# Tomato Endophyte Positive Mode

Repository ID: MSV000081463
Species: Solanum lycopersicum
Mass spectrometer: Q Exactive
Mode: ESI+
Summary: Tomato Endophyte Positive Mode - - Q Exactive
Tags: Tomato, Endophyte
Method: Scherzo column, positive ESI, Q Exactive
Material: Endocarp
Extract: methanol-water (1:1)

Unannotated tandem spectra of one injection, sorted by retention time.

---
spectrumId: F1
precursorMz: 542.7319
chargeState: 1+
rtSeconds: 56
productMz: [290.8473, 206.8863, 122.9247]
relInt: [0.18, 0.59, 1.00]

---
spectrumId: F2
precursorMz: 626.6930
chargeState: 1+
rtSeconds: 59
productMz: [290.8471, 206.8862, 122.9246]
relInt: [0.40, 0.55, 1.00]

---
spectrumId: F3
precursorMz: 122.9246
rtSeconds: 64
productMz: [106.0289, 96.0445, 80.0498, 78.0341]
relInt: [1.00, 0.34, 0.73, 0.19]

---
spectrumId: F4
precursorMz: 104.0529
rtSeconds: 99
productMz: [87.0442, 86.0602]
relInt: [1.00, 0.23]

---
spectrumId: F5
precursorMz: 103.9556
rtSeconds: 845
productMz: [87.0443, 86.0967, 86.0603]
relInt: [1.00, 0.19, 0.23]

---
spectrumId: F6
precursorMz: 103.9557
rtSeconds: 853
productMz: [87.0443, 86.0967, 86.0603]
relInt: [1.00, 0.12, 0.24]

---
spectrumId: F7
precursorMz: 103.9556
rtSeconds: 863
productMz: [87.0443, 86.0966, 86.0603]
relInt: [1.00, 0.07, 0.30]

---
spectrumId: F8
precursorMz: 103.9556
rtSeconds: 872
productMz: [87.0442, 86.0602]
relInt: [1.00, 0.23]

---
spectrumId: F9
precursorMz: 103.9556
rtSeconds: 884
productMz: [87.0443, 86.0604]
relInt: [1.00, 0.30]

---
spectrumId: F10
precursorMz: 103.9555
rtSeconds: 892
productMz: [87.0442, 86.0603]
relInt: [1.00, 0.31]

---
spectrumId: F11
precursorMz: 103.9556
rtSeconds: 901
productMz: [87.0443, 86.0603, 75.8804]
relInt: [1.00, 0.28, 0.05]

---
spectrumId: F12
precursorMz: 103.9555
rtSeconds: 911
productMz: [87.0442, 86.0604]
relInt: [1.00, 0.21]

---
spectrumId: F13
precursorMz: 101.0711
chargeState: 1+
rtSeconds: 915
productMz: [101.0711, 75.9460, 73.0764]
relInt: [1.00, 0.06, 0.10]

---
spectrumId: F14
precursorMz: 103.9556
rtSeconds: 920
productMz: [103.9557, 87.0443, 86.0603, 80.9397]
relInt: [0.05, 1.00, 0.23, 0.04]

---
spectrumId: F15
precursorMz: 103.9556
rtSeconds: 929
productMz: [87.0998, 86.0966]
relInt: [0.12, 1.00]
